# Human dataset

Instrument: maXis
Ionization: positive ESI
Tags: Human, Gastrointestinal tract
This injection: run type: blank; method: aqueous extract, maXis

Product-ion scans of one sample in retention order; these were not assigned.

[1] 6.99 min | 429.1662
m/z RelativeIntensity
103.9537 100
105.9522 29
121.9641 59
123.9627 64
144.9817 46
146.9789 46
162.9803 34
164.9657 34
287.1845 50
415.1487 48

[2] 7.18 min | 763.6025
m/z RelativeIntensity
184.8983 8
281.1847 13
294.9439 8
393.2965 100
394.3021 28
395.2921 11
438.6954 9
517.1654 9
524.2002 8
760.5623 11

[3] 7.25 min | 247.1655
m/z RelativeIntensity
96.0418 10
107.0580 22
117.0103 10
121.0919 10
124.0863 100
125.0856 11
135.1116 10
148.0877 36
165.1098 11
189.1143 10

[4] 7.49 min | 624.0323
m/z RelativeIntensity
393.9698 3
413.9784 2
415.9717 3
455.9855 3
475.9926 3
477.9888 5
540.0041 12
558.0150 4
622.0285 100
624.0331 2

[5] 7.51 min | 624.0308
m/z RelativeIntensity
393.9689 3
413.9752 3
455.9853 3
475.9915 4
477.9888 6
540.0056 13
541.0055 2
558.0152 5
622.0291 100
624.0323 3

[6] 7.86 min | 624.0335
m/z RelativeIntensity
331.9532 2
393.9701 3
455.9859 3
475.9932 2
477.9872 5
540.0055 11
541.0078 2
558.0157 4
622.0291 100
624.0338 2

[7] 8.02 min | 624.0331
m/z RelativeIntensity
393.9689 3
415.9729 2
455.9856 2
475.9922 3
477.9875 5
540.0054 10
541.0048 2
558.0153 4
622.0289 100
624.0315 2

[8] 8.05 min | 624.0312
m/z RelativeIntensity
393.9696 4
413.9754 2
455.9858 2
475.9925 3
477.9891 5
540.0037 12
541.0064 2
558.0152 5
622.0281 100
624.0316 2

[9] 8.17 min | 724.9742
m/z RelativeIntensity
582.0150 20
602.0353 18
661.9286 15
681.9609 17
701.9586 100
702.0323 16
702.9535 27
702.9965 16
703.9581 34
711.9602 27

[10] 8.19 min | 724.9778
m/z RelativeIntensity
127.9630 7
582.0187 16
622.0280 10
661.9376 8
681.9588 25
683.9507 14
685.9443 8
701.9547 100
702.9661 9
703.9566 24

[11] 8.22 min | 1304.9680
m/z RelativeIntensity
683.9479 9
684.0154 7
684.9534 11
685.9445 10
701.9580 100
702.9664 25
703.9567 60
704.9612 9
711.9494 21
1304.9698 23

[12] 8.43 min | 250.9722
m/z RelativeIntensity
99.9889 24
113.9594 18
115.9587 100
116.9601 15
117.9585 18
133.9690 96
152.9445 26
153.0010 22
185.9282 16
210.9469 21

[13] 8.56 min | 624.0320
m/z RelativeIntensity
393.9694 3
413.9757 2
455.9868 2
475.9933 3
477.9881 5
540.0051 13
541.0056 2
558.0146 4
622.0286 100
624.0316 2

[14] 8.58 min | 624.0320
m/z RelativeIntensity
331.9532 2
393.9692 4
413.9752 2
415.9713 2
455.9857 3
475.9932 3
477.9878 6
540.0046 13
558.0137 3
622.0286 100

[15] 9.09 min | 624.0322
m/z RelativeIntensity
393.9691 4
415.9727 2
455.9856 3
475.9919 3
477.9878 6
540.0036 12
541.0065 2
558.0137 4
622.0283 100
624.0303 2

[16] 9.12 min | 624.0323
m/z RelativeIntensity
393.9692 3
413.9751 2
415.9711 2
455.9868 2
475.9906 3
477.9873 6
540.0045 14
558.0150 5
622.0287 100
624.0315 2

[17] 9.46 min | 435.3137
m/z RelativeIntensity
193.0502 27
195.0000 20
209.0469 100
210.0431 22
226.0786 16
261.9935 14
277.1249 15
313.2005 14
349.1771 14
371.2631 15

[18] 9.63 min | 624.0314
m/z RelativeIntensity
331.9514 2
393.9687 3
455.9855 3
475.9931 2
477.9880 4
540.0042 14
541.0071 2
558.0161 3
622.0282 100
624.0317 3

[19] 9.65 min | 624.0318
m/z RelativeIntensity
331.9533 2
393.9701 3
413.9751 3
455.9868 3
475.9925 3
477.9886 5
540.0049 13
558.0148 5
622.0288 100
624.0314 2

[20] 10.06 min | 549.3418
m/z RelativeIntensity
71.1004 7
97.9938 7
111.9741 7
178.0321 6
194.9138 6
380.1429 12
381.1523 100
382.1583 31
383.1498 18
410.0804 6

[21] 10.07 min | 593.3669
m/z RelativeIntensity
124.0829 10
141.9688 9
162.0437 9
312.1330 9
355.2583 11
425.1809 100
425.2499 11
426.1870 28
427.1785 11
593.3714 13

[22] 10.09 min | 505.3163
m/z RelativeIntensity
177.0230 10
259.0070 8
272.9322 8
305.0343 8
330.9288 8
336.1236 10
337.1293 100
337.3126 10
338.1300 23
339.1245 18

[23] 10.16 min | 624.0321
m/z RelativeIntensity
331.9516 2
393.9711 4
413.9749 2
455.9851 2
475.9926 3
477.9883 5
540.0048 13
558.0149 4
622.0290 100
624.0305 3

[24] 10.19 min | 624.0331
m/z RelativeIntensity
331.9540 2
393.9702 3
415.9719 2
455.9866 3
475.9929 3
477.9893 5
540.0057 12
558.0153 4
622.0291 100
624.0334 2

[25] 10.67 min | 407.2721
m/z RelativeIntensity
105.0702 4
150.0271 4
248.0858 4
281.1696 12
295.1463 12
327.2219 26
349.1484 3
349.2115 4
351.2463 5
407.2710 100

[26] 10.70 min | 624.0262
m/z RelativeIntensity
393.9642 3
413.9713 2
415.9663 3
455.9807 2
475.9866 3
477.9824 7
539.9981 10
558.0079 4
622.0210 100
624.0238 3

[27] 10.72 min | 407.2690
m/z RelativeIntensity
127.1105 19
149.0200 9
183.9847 9
265.2009 9
281.1671 48
295.1469 22
327.2186 20
387.3185 9
405.3267 10
407.2687 100

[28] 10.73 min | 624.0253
m/z RelativeIntensity
331.9467 2
393.9652 3
415.9651 2
455.9797 2
475.9859 3
477.9809 5
539.9971 10
558.0070 4
622.0190 100
624.0223 3

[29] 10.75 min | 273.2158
m/z RelativeIntensity
117.0653 23
133.1000 24
135.0770 21
145.0963 33
188.1158 21
189.1605 27
201.1616 22
215.1665 21
258.1939 36
273.2157 100

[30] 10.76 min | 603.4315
m/z RelativeIntensity
166.0891 9
180.9750 6
184.8857 8
185.1137 6
190.0458 6
320.1961 6
441.2760 10
529.3961 6
562.4033 7
603.4308 100

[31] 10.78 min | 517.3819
m/z RelativeIntensity
164.9814 38
178.9974 56
179.9987 20
180.9752 37
194.9918 57
196.9691 20
197.0081 30
210.9874 19
515.3785 100
517.3863 55

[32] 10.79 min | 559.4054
m/z RelativeIntensity
178.9977 13
197.0164 13
214.9827 18
229.1605 13
301.2039 100
302.2077 35
517.0604 15
517.3824 17
518.3901 19
559.4084 45

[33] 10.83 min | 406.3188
m/z RelativeIntensity
49.0014 10
121.0126 10
160.9890 10
228.0175 10
251.0465 10
261.0876 10
360.3152 100
361.3201 28
363.3142 10
406.3157 35

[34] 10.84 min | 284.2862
m/z RelativeIntensity
121.0629 13
121.0996 9
134.0925 27
135.1098 16
149.0867 9
210.1263 15
225.1391 9
231.8755 10
282.2133 27
284.2878 100

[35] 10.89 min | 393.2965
m/z RelativeIntensity
119.0880 7
128.9877 6
134.0976 9
145.0174 7
229.1546 7
281.1709 25
323.2586 8
340.3788 6
349.2243 7
393.2959 100

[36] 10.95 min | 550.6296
m/z RelativeIntensity
88.0163 31
137.0956 10
174.9963 10
233.2558 10
289.1542 10
298.3541 22
351.8185 10
381.1579 56
444.1442 10
550.6304 100

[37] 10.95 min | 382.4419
m/z RelativeIntensity
107.0864 9
149.1373 9
158.1542 8
170.1582 9
184.8876 8
214.2526 19
226.2240 8
245.9467 9
279.2723 8
382.4433 100

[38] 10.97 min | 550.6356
m/z RelativeIntensity
162.9105 9
211.0938 9
247.1693 9
329.1755 8
355.1404 11
374.8437 10
381.1641 20
494.0290 11
537.4390 9
550.6366 100

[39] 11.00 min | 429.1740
m/z RelativeIntensity
103.9582 69
105.9557 80
121.9670 100
123.9656 89
131.9644 61
144.9837 79
146.9817 38
162.9722 56
177.0051 41
287.1822 44

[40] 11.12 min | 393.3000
m/z RelativeIntensity
106.0685 2
125.1354 3
134.0969 4
135.1019 2
158.9648 2
206.8049 2
222.8612 2
281.1751 14
323.2602 2
393.2988 100

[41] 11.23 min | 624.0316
m/z RelativeIntensity
331.9527 2
393.9697 4
455.9870 3
475.9946 3
477.9886 5
540.0059 15
541.0057 2
558.0139 5
622.0292 100
624.0335 3

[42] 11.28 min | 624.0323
m/z RelativeIntensity
393.9691 3
413.9763 2
415.9723 2
455.9856 3
475.9940 4
477.9881 6
540.0048 14
558.0143 4
622.0287 100
624.0330 3

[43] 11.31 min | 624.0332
m/z RelativeIntensity
393.9702 2
415.9714 3
455.9858 3
475.9938 2
477.9876 5
540.0046 12
541.0094 2
558.0157 4
622.0291 100
624.0308 3

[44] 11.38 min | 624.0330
m/z RelativeIntensity
331.9536 2
393.9698 3
415.9728 2
455.9863 3
475.9931 3
477.9870 5
540.0039 14
558.0162 5
622.0295 100
624.0332 3

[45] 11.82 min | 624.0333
m/z RelativeIntensity
393.9695 4
413.9772 2
455.9857 3
475.9919 3
477.9879 5
540.0054 12
541.0079 2
558.0154 4
622.0290 100
624.0329 2

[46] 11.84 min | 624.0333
m/z RelativeIntensity
393.9700 3
413.9768 2
415.9699 2
455.9878 2
475.9919 4
477.9883 5
540.0056 11
558.0130 4
622.0287 100
624.0348 2

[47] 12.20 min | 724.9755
m/z RelativeIntensity
582.0115 18
622.0315 13
681.9593 14
701.9604 100
702.9507 24
702.9846 17
703.9565 52
704.9626 13
711.9502 17
713.9626 13

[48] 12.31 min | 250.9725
m/z RelativeIntensity
115.9582 100
132.9715 9
133.9687 39
154.9274 10
164.9437 9
169.9310 9
178.9235 9
195.1551 9
203.9149 9
224.9653 9

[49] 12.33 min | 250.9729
m/z RelativeIntensity
97.9887 17
100.0031 11
113.9705 20
115.9583 100
133.9688 65
133.9903 10
145.0525 11
168.9260 19
188.9664 12
190.9598 10

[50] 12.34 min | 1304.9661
m/z RelativeIntensity
264.8722 6
622.0317 7
683.9459 8
686.9506 8
701.9622 100
702.9621 9
703.9575 47
711.9495 11
713.9451 7
1304.9739 12

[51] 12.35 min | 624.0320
m/z RelativeIntensity
331.9528 2
393.9707 3
413.9762 2
455.9860 3
475.9917 4
477.9886 6
540.0047 12
558.0141 5
622.0282 100
624.0308 2

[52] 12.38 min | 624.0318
m/z RelativeIntensity
393.9691 3
415.9717 2
455.9866 3
475.9927 3
477.9880 4
540.0051 11
541.0060 2
558.0152 4
622.0288 100
624.0328 2

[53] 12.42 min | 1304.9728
m/z RelativeIntensity
622.0175 16
683.9506 39
684.9597 12
701.9567 100
702.9623 12
703.9545 63
711.9542 12
911.7770 11
1133.4890 11
1304.9623 20

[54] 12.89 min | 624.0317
m/z RelativeIntensity
393.9688 3
415.9705 2
455.9867 3
475.9909 3
477.9879 5
540.0048 12
541.0076 2
558.0139 4
622.0287 100
624.0323 2

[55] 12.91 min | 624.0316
m/z RelativeIntensity
331.9529 2
393.9697 3
413.9759 2
455.9857 3
475.9929 3
477.9876 6
540.0049 13
558.0148 5
622.0287 100
624.0322 2

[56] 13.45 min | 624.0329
m/z RelativeIntensity
393.9691 3
413.9768 2
415.9714 2
455.9871 3
475.9926 3
477.9879 5
540.0051 13
558.0151 4
622.0287 100
624.0322 2

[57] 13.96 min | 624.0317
m/z RelativeIntensity
393.9687 3
413.9768 2
415.9705 2
455.9868 2
475.9935 3
477.9892 5
540.0052 11
558.0148 4
622.0289 100
624.0328 3

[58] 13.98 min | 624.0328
m/z RelativeIntensity
393.9689 3
413.9753 2
415.9715 2
455.9873 2
475.9907 3
477.9883 4
540.0052 11
558.0145 5
622.0289 100
624.0322 2

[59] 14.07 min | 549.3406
m/z RelativeIntensity
177.0177 10
297.8218 10
331.1718 13
362.3518 11
362.9839 10
373.3655 10
381.1533 100
382.1562 35
393.1200 10
401.0059 10

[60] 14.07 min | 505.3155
m/z RelativeIntensity
162.0490 9
170.0943 9
265.0108 9
287.1586 9
293.1884 9
306.8004 9
337.1280 100
338.1294 21
339.1275 11
343.0170 13

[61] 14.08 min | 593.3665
m/z RelativeIntensity
133.0842 14
155.1033 15
285.9702 14
372.9393 18
376.7994 16
412.1318 14
424.1712 19
425.1254 16
425.1804 100
426.1832 42

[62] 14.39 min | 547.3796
m/z RelativeIntensity
110.0704 12
290.8955 10
301.1378 10
311.0768 10
315.1871 26
322.1111 10
323.2287 10
340.6832 11
381.1530 11
547.3783 100

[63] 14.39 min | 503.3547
m/z RelativeIntensity
155.0884 10
197.1374 10
198.0091 9
198.0401 9
211.0615 9
217.0756 8
226.8028 8
261.9842 8
337.1304 9
503.3543 100

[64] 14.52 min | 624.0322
m/z RelativeIntensity
393.9690 3
413.9756 2
415.9705 2
455.9863 3
475.9909 3
477.9876 5
540.0051 12
558.0149 3
622.0286 100
624.0303 2

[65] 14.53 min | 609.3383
m/z RelativeIntensity
164.9336 5
181.9521 5
198.9304 5
203.1806 5
301.1335 7
307.8664 5
321.2391 5
329.1124 5
424.1258 5
609.3367 100

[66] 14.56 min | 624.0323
m/z RelativeIntensity
393.9691 3
415.9706 2
455.9861 2
475.9918 4
477.9878 5
540.0049 12
541.0059 2
558.0144 4
622.0287 100
624.0322 3

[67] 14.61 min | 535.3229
m/z RelativeIntensity
146.9114 9
176.0695 9
195.0692 11
309.2039 14
343.2180 20
344.2139 10
351.1713 10
381.1542 10
393.2997 9
535.3212 100

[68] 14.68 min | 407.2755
m/z RelativeIntensity
133.9656 8
134.0645 7
151.0890 7
172.0150 8
245.8445 7
281.1723 19
295.1460 9
311.1811 8
327.2248 13
407.2737 100

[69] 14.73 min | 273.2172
m/z RelativeIntensity
111.0782 18
135.0803 20
145.0990 33
149.0925 16
163.1096 26
188.1178 30
201.1595 38
258.1942 32
259.1943 23
273.2169 100

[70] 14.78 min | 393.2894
m/z RelativeIntensity
130.9961 19
149.0162 14
164.0841 14
170.9934 14
176.9826 13
188.9972 13
193.1768 12
281.1740 19
391.3033 16
393.2898 100

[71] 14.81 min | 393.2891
m/z RelativeIntensity
149.0175 21
157.0096 8
164.0813 10
173.0114 7
184.9834 8
229.0969 8
281.1719 9
281.2578 8
349.2343 8
393.2876 100

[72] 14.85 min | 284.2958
m/z RelativeIntensity
125.0921 8
134.0943 17
146.9737 8
149.1284 9
151.1465 9
210.1300 10
275.0010 8
282.2226 18
282.2840 11
284.2929 100

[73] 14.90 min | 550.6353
m/z RelativeIntensity
176.1541 13
298.3513 12
335.1893 11
336.2637 10
355.2449 10
381.1607 18
382.1567 12
489.3463 11
547.3710 10
550.6357 100

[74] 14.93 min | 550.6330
m/z RelativeIntensity
121.9683 14
184.8963 16
222.8456 10
245.7963 12
324.8084 11
371.2238 10
381.1572 21
382.1557 11
383.1654 14
550.6365 100

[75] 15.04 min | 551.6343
m/z RelativeIntensity
176.0672 28
185.1156 69
221.8727 27
234.0778 30
242.8564 49
332.8745 28
355.0796 28
381.1609 69
393.2984 70
551.6360 100

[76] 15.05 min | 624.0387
m/z RelativeIntensity
393.9755 3
413.9806 2
415.9767 2
455.9940 3
475.9984 3
477.9940 4
540.0113 13
558.0215 3
622.0355 100
624.0391 2

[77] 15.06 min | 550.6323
m/z RelativeIntensity
101.0666 7
109.1059 11
138.9081 8
184.8866 12
327.2328 7
381.1586 17
393.2968 8
493.4901 8
499.7003 10
550.6330 100

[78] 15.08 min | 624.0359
m/z RelativeIntensity
393.9736 4
413.9806 2
455.9897 4
475.9954 3
477.9918 6
540.0081 15
541.0123 2
558.0187 6
622.0329 100
624.0398 3

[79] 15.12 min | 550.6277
m/z RelativeIntensity
101.0718 13
184.8884 20
185.1224 11
215.0456 12
252.8702 12
343.2167 12
381.1631 21
382.1499 14
383.1470 11
550.6242 100

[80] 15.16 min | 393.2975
m/z RelativeIntensity
134.0981 4
142.0187 5
149.0223 6
155.0137 4
166.0487 4
173.0139 4
249.0880 4
281.1696 16
282.1705 9
393.2949 100

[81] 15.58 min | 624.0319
m/z RelativeIntensity
331.9525 2
393.9700 3
415.9714 2
455.9857 3
475.9924 3
477.9889 6
540.0057 13
558.0153 4
622.0291 100
624.0321 2

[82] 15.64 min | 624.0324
m/z RelativeIntensity
393.9707 4
413.9780 3
415.9729 2
455.9884 3
475.9950 3
477.9902 5
540.0052 18
558.0162 5
622.0298 100
624.0343 3

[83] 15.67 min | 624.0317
m/z RelativeIntensity
331.9533 2
393.9706 3
413.9761 2
415.9719 2
475.9933 3
477.9886 5
540.0049 12
558.0151 3
622.0292 100
624.0323 3

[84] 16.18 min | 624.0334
m/z RelativeIntensity
331.9526 2
393.9696 3
415.9717 2
455.9851 2
475.9930 2
477.9868 5
540.0046 11
558.0157 4
622.0284 100
624.0308 2

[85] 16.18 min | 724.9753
m/z RelativeIntensity
440.8333 11
510.7749 12
545.7193 11
644.0128 11
681.9595 12
683.9486 19
701.9581 100
702.0425 13
703.9559 35
711.9572 12

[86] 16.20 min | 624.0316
m/z RelativeIntensity
393.9698 3
413.9775 2
415.9705 2
455.9859 2
475.9922 3
477.9879 6
540.0041 12
558.0157 4
622.0287 100
624.0302 2

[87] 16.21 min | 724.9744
m/z RelativeIntensity
536.9276 14
582.0159 18
637.9413 18
681.9562 15
683.9463 27
701.9613 100
702.9589 32
703.9572 46
704.9544 18
711.9424 21

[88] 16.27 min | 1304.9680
m/z RelativeIntensity
683.9384 8
684.9444 10
685.9453 10
701.9597 100
702.9595 12
703.9565 28
704.0273 7
711.9505 9
713.9559 9
1304.9786 12

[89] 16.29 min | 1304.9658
m/z RelativeIntensity
622.0285 11
683.9503 19
685.9518 15
701.9589 100
702.9586 19
703.9566 37
704.9622 20
711.9536 26
713.9531 16
1304.9707 26

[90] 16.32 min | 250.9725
m/z RelativeIntensity
113.9610 22
115.9582 100
116.9601 16
117.9561 8
133.9696 43
134.9720 8
155.9807 8
185.9256 10
192.9421 11
194.9386 14

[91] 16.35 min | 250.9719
m/z RelativeIntensity
113.9634 19
114.9604 9
115.9590 100
116.9590 17
133.9691 32
152.9433 13
153.9492 9
166.9423 10
168.9347 9
203.9393 11

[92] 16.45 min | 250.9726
m/z RelativeIntensity
113.9642 24
114.9622 19
115.9589 100
121.9894 12
133.9700 28
149.9091 17
168.9631 13
174.9108 13
185.9229 12
229.8572 12

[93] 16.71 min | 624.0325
m/z RelativeIntensity
393.9691 3
413.9770 2
415.9717 2
455.9861 2
475.9930 3
477.9884 5
540.0048 12
558.0154 4
622.0287 100
624.0327 2

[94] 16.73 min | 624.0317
m/z RelativeIntensity
393.9695 3
413.9753 2
415.9706 2
455.9864 3
475.9920 4
477.9876 5
540.0054 13
558.0150 5
622.0289 100
624.0316 3

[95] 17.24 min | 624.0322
m/z RelativeIntensity
393.9685 4
413.9758 2
415.9718 2
455.9858 2
475.9937 3
477.9875 5
540.0044 11
558.0157 5
622.0285 100
624.0344 2

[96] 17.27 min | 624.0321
m/z RelativeIntensity
393.9701 3
413.9749 2
455.9865 2
475.9908 3
477.9880 5
540.0046 12
541.0068 2
558.0151 4
622.0286 100
624.0327 2

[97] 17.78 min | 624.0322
m/z RelativeIntensity
331.9532 2
393.9705 3
413.9759 2
415.9731 2
455.9857 3
475.9938 2
477.9879 5
540.0054 11
558.0142 4
622.0289 100

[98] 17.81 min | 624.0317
m/z RelativeIntensity
393.9700 3
413.9761 2
415.9723 2
455.9843 2
475.9919 3
477.9890 5
540.0053 12
558.0154 4
622.0291 100
624.0306 2

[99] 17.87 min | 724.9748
m/z RelativeIntensity
177.1113 16
236.1256 16
393.8531 18
395.2112 15
681.9514 22
683.7247 18
683.9641 21
701.9564 100
703.9592 16
713.9423 21

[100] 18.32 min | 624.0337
m/z RelativeIntensity
393.9718 4
413.9756 2
455.9864 2
475.9939 2
477.9895 5
540.0054 11
541.0089 2
558.0157 4
622.0294 100
624.0328 2
